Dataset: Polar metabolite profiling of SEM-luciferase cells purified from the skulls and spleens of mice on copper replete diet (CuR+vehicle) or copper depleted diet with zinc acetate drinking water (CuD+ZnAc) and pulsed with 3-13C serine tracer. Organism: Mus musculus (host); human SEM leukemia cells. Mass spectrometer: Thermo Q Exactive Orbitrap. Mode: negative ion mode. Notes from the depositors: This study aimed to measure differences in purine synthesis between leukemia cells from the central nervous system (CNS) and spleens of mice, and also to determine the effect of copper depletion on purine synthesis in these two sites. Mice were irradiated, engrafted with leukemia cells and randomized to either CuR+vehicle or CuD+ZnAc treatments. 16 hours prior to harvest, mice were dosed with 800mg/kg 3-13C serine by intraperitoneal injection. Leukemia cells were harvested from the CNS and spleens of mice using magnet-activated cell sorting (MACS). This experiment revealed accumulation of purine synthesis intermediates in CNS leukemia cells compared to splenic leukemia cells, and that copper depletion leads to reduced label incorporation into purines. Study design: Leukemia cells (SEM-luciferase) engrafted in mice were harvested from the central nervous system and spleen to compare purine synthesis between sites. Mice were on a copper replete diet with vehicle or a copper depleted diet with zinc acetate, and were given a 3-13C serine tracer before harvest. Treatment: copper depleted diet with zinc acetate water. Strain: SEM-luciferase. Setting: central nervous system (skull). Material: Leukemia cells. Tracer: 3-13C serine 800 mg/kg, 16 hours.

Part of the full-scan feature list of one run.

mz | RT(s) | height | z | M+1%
289.996 | 431 | 1.7e7 | 1 | 8
94.981 | 433 | 8.9e6 | - | -
309.047 | 438 | 1.0e7 | 1 | 11
142.999 | 440 | 2.1e7 | - | -
96.970 | 440 | 1.3e7 | - | -
281.052 | 440 | 6.8e6 | 1 | 11
319.049 | 442 | 5.1e6 | - | -
289.038 | 442 | 4.8e6 | 1 | 10
129.020 | 443 | 1.9e7 | - | -
145.008 | 443 | 8.2e6 | - | -
146.018 | 444 | 7.6e7 | - | -
165.041 | 445 | 2.1e7 | - | -
321.050 | 446 | 1.4e7 | 1 | 14
179.057 | 446 | 8.2e6 | - | -
87.009 | 448 | 1.1e7 | - | -
71.014 | 448 | 5.1e6 | - | -
146.018 | 451 | 1.1e8 | - | -
147.030 | 451 | 8.6e6 | - | -
153.997 | 452 | 1.6e7 | - | -
145.008 | 452 | 1.4e7 | - | -
145.015 | 454 | 2.4e9 | 1 | 6
291.037 | 454 | 2.0e7 | 1 | 13
87.009 | 456 | 1.3e7 | - | -
214.997 | 456 | 9.2e6 | 1 | 9
115.004 | 457 | 6.6e7 | 1 | 5
182.988 | 457 | 1.2e7 | 1 | 7
180.991 | 458 | 3.5e7 | - | -
147.019 | 458 | 2.5e7 | - | -
145.009 | 458 | 1.7e7 | - | -
308.100 | 458 | 1.0e7 | 1 | 11
161.010 | 458 | 6.5e6 | - | -
71.014 | 458 | 5.7e6 | - | -
337.043 | 458 | 5.2e6 | - | -
144.968 | 458 | 4.8e6 | - | -
99.009 | 461 | 9.6e6 | - | -
118.051 | 462 | 9.4e7 | 1 | 4
154.063 | 462 | 3.0e7 | 1 | 7
231.052 | 462 | 8.6e6 | 1 | 11
175.017 | 462 | 8.2e6 | - | -
130.062 | 462 | 6.0e6 | - | -
